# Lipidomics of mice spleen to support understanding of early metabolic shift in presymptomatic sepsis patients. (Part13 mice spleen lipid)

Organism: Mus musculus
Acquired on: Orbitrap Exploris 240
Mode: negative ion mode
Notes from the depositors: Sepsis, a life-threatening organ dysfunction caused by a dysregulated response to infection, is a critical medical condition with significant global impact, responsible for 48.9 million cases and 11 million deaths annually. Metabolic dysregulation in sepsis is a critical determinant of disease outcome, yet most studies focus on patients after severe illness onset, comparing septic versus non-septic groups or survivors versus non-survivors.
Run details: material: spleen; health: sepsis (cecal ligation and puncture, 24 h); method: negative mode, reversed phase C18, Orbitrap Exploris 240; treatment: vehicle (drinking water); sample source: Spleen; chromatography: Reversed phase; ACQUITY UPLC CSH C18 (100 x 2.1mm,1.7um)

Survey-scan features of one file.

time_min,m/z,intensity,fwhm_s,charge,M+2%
6.42,502.138,1.5e5,9,1,-
6.44,221.842,4.6e5,16,-,-
6.44,257.819,2.0e5,9,-,-
6.45,494.106,1.1e5,14,-,-
6.46,221.889,1.1e5,7,-,-
6.46,219.892,1.0e5,14,-,-
6.47,215.868,4.6e5,10,-,-
6.47,239.949,2.7e5,3,-,-
6.47,225.897,2.7e5,3,-,-
6.47,217.866,2.4e5,11,-,-
6.47,303.939,1.8e5,11,-,-
6.47,231.918,1.6e5,11,-,-
6.47,780.043,1.3e5,4,-,-
6.49,870.557,4.7e5,7,1,-
6.51,843.147,4.3e5,8,-,-
6.51,877.578,3.0e5,3,-,-
6.51,851.122,1.9e5,3,-,-
6.51,365.884,1.3e5,18,-,-
6.51,576.863,1.2e5,4,-,-
6.52,831.043,6.7e5,4,1,-
6.52,771.145,6.3e5,6,-,-
6.52,835.043,2.5e5,4,-,-
6.53,868.048,8.0e5,6,1,-
6.53,879.077,5.6e5,7,1,-
6.53,806.040,4.3e5,5,-,-
6.53,807.042,4.0e5,4,-,-
6.53,833.120,4.0e5,2,-,-
6.53,827.101,3.6e5,8,-,-
6.53,781.068,3.5e5,5,-,-
6.53,872.043,3.4e5,2,-,-
6.53,863.162,3.0e5,5,-,-
6.53,864.161,2.8e5,6,-,-
6.55,661.109,6.9e5,7,1,45
6.55,842.146,6.5e5,8,-,-
6.55,841.071,6.2e5,5,1,-
6.55,773.142,6.1e5,5,1,-
6.55,742.155,4.1e5,7,-,-
6.55,834.116,4.0e5,6,1,-
6.55,849.121,3.7e5,7,-,-
6.55,768.188,3.1e5,6,-,-
